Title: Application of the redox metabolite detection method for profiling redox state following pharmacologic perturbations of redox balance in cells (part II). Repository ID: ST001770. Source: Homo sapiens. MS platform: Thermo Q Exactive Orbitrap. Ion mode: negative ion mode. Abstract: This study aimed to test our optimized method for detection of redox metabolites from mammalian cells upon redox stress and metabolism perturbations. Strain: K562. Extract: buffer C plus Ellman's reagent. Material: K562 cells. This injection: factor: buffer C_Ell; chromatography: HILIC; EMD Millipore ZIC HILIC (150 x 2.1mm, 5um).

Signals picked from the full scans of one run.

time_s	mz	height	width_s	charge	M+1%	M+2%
393	146.046	1.2e7	13	1	6	1
397	189.041	2.6e6	11	1	8	-
399	243.062	1.5e6	14	-	-	-
399	124.991	1.2e6	11	-	-	-
400	320.063	1.8e6	21	-	-	-
400	302.052	1.2e6	21	1	15	-
401	94.981	1.5e6	26	-	-	-
404	126.905	2.3e6	11	-	-	-
412	75.009	1.1e6	13	-	-	-
414	116.072	1.8e7	13	1	5	-
419	151.026	5.9e6	13	1	5	-
419	94.981	1.5e6	15	-	-	-
427	129.019	1.0e7	46	-	-	-
427	89.024	3.5e6	45	-	-	-
427	333.019	3.0e6	15	1	15	1
427	121.030	1.2e6	15	-	-	-
434	114.056	3.1e7	13	1	6	-
434	121.030	1.5e6	6	-	-	-
438	219.176	1.5e6	218	-	-	-
440	142.999	1.3e6	17	-	-	-
444	348.964	1.8e6	15	1	12	13
445	180.067	2.5e7	15	1	10	-
445	261.062	2.4e6	15	1	10	2
445	151.061	2.2e6	15	1	5	-
445	383.123	1.6e6	11	1	21	2
445	94.981	1.5e6	30	-	-	-
445	202.049	1.2e6	17	1	8	-
447	105.019	5.4e6	6	1	4	1
447	142.999	1.3e6	24	-	-	-
451	149.046	1.6e6	15	1	5	-
456	121.030	1.6e6	22	-	-	-
473	165.020	6.9e6	43	1	9	-
473	367.106	3.6e6	13	1	12	-
473	121.030	2.7e6	26	-	-	-
473	71.014	2.0e6	17	1	5	-
473	179.056	1.5e6	22	1	7	-
473	113.024	1.5e6	17	1	6	-
473	101.024	1.2e6	28	1	5	-
475	190.036	2.2e6	33	-	-	-
475	94.981	1.6e6	22	-	-	-
475	130.015	1.3e6	26	-	-	-
479	327.057	4.2e6	13	1	11	3
479	287.052	3.6e6	15	1	10	-
479	323.080	2.3e6	13	1	11	-
484	103.004	3.8e6	9	-	-	-
487	335.051	1.4e6	8	1	9	-
488	167.021	9.0e6	11	1	5	1
488	355.053	2.9e6	16	1	13	4
488	331.054	2.3e6	7	1	10	1
488	359.049	1.3e6	10	1	14	3
492	353.090	1.3e6	11	1	11	3
492	163.025	2.7e7	19	1	5	1
492	103.004	6.7e6	13	1	5	-
492	485.020	1.7e6	9	1	19	8
494	245.043	1.8e6	10	1	7	-
495	135.030	4.2e7	13	1	5	1
495	181.072	1.5e7	13	1	6	1
495	307.048	1.8e6	10	1	14	-
496	325.095	2.2e6	10	1	14	2
497	279.053	4.1e6	6	1	9	2
497	229.959	1.9e6	15	1	10	-
498	316.991	1.0e8	15	-	-	-
498	318.996	1.3e6	15	1	8	-
499	197.987	7.9e7	19	1	8	5
499	153.997	1.2e7	19	1	7	4
499	634.992	1.0e7	12	1	27	18
499	318.987	8.7e6	15	1	11	4
499	106.996	3.6e6	13	1	7	4
499	656.974	2.9e6	14	1	26	20
499	96.970	2.4e6	9	-	-	-
499	184.961	1.7e6	11	-	-	-
499	142.999	1.2e6	6	-	-	-
501	317.995	1.1e7	15	-	-	-
501	99.009	2.1e6	9	-	-	-
501	338.973	1.7e6	22	1	11	10
501	320.998	1.4e6	16	-	-	-
503	185.969	3.5e6	17	1	6	8
503	111.009	3.2e6	9	-	-	-
503	89.025	3.0e6	9	-	-	-
503	270.946	2.6e6	13	1	8	102
505	189.004	1.6e6	26	1	8	-
508	142.999	1.0e7	9	1	5	9
508	208.986	8.0e6	24	1	7	36
508	96.970	7.5e6	9	-	-	-
508	217.048	4.3e6	17	1	7	31
508	180.991	2.0e6	13	-	-	-
508	161.009	1.2e6	47	-	-	-
510	145.014	1.5e8	13	1	6	1
510	112.988	2.2e6	15	1	7	-
512	190.036	4.8e6	13	1	6	-
512	115.004	3.6e6	11	-	-	-
512	128.035	2.3e6	58	-	-	-
512	290.088	1.4e6	9	1	13	-
512	92.928	1.4e6	15	-	-	-
512	275.054	1.3e6	11	1	10	33
514	98.967	3.7e6	15	-	-	-
514	118.051	3.5e6	6	-	-	-
514	215.022	1.3e6	11	-	-	-
514	215.024	1.1e6	11	-	-	-
516	215.033	2.0e8	11	1	7	34
516	226.997	1.0e8	17	1	7	34
516	129.019	1.5e7	45	1	5	-
516	173.009	1.2e7	21	-	-	-
516	96.970	8.8e6	11	-	-	-
516	99.009	8.2e6	15	-	-	-
516	111.009	4.8e6	15	1	7	-
516	226.013	3.7e6	18	1	8	34
516	308.099	2.9e6	12	1	13	3
516	71.014	2.7e6	17	-	-	-
516	117.019	2.4e6	21	-	-	-
516	85.030	2.4e6	39	1	5	-
518	367.106	4.3e6	26	1	12	-
518	87.009	3.1e6	19	-	-	-
520	118.051	6.5e6	9	1	5	-
523	88.040	9.7e6	6	-	-	-
523	89.024	6.0e6	19	-	-	-
523	292.073	4.0e6	10	1	7	31
523	242.080	2.7e6	11	1	7	2
525	154.062	9.4e6	19	1	6	-
525	121.030	3.3e6	6	-	-	-
527	88.040	1.9e7	11	1	3	-
527	130.062	1.6e7	15	1	4	-
527	171.007	4.8e6	13	1	3	-
527	318.096	4.2e6	12	1	9	3
527	387.166	2.7e6	7	1	10	1
527	101.024	2.3e6	19	-	-	-
527	112.052	1.2e6	9	-	-	-
527	256.096	1.1e6	12	-	-	-
528	310.126	6.2e6	12	1	12	-
529	130.051	2.0e7	11	1	5	1
529	195.051	1.3e7	13	1	6	2
531	165.041	2.3e7	15	1	5	-
531	353.090	2.5e6	12	1	13	4
531	310.115	1.5e6	12	1	14	-
533	89.024	7.3e6	11	-	-	-
533	99.009	2.6e6	11	-	-	-
533	168.013	1.5e6	15	-	-	-
533	112.052	1.1e6	21	-	-	-
538	139.985	4.3e7	15	1	2	9
538	101.024	3.8e6	11	-	-	-
539	295.043	3.3e6	13	1	8	10
540	89.025	9.1e6	11	1	3	-
540	71.014	5.8e6	28	1	3	-
540	113.024	5.4e6	26	1	6	-
540	179.056	4.7e6	24	1	8	-
540	206.031	2.6e6	47	-	-	-
540	161.046	1.8e6	28	-	-	-
540	119.035	1.6e6	28	1	5	-
540	379.070	1.5e6	34	-	-	-
540	94.981	1.5e6	21	-	-	-
540	143.035	1.5e6	26	1	7	-
541	348.107	2.3e6	9	1	13	2
542	147.030	1.1e7	43	1	5	1
542	168.043	4.4e6	13	1	4	-
542	181.029	2.4e6	13	1	4	-
542	346.056	2.3e6	10	1	10	-
542	472.064	2.3e6	10	1	18	13
544	331.072	5.1e7	16	1	11	4
544	191.020	1.5e7	56	1	7	-
544	272.089	3.7e6	17	1	10	3
544	383.048	1.2e6	15	1	15	-
545	325.126	3.1e6	7	1	13	2
546	307.034	1.7e7	10	1	10	2
546	662.104	9.5e6	11	1	24	5
546	540.054	5.7e6	11	1	16	4
546	115.004	1.8e6	6	-	-	-
546	189.004	1.6e6	30	1	8	-
546	108.013	1.4e6	13	-	-	-
546	639.116	1.1e6	6	1	18	5
548	145.062	9.2e7	11	1	5	1
548	127.051	6.9e6	11	1	5	-
549	483.066	2.5e6	11	1	14	4
550	367.053	8.6e6	15	1	14	3
550	371.084	1.5e6	11	1	13	4
550	787.122	1.4e6	11	-	-	-
553	838.141	1.9e6	11	1	37	-
555	115.004	6.4e7	9	-	-	-
555	87.009	9.2e6	9	-	-	-
557	124.007	1.1e8	15	1	2	4
557	300.040	5.1e7	11	1	9	4
557	175.017	2.0e7	15	-	-	-
557	174.017	7.2e6	26	-	-	-
557	175.014	6.5e6	9	-	-	-
557	249.022	5.3e6	10	1	1	10
557	322.022	2.4e6	16	1	14	1
557	499.052	1.8e6	11	1	5	20
557	365.037	1.5e6	17	-	-	-
557	73.030	1.3e6	58	-	-	-
559	351.058	1.0e8	17	1	14	3
559	175.033	1.7e7	17	-	-	-
559	131.046	9.7e6	13	-	-	-
559	456.087	4.4e6	26	1	24	-
559	175.040	2.7e6	11	-	-	-
559	174.965	2.4e6	21	-	-	-
559	271.004	1.4e6	18	-	-	-
561	175.025	2.9e9	19	1	7	1
561	176.020	1.8e6	13	-	-	-
561	113.036	1.6e6	13	-	-	-
563	175.034	1.7e7	11	-	-	-
563	127.004	5.0e6	24	-	-	-
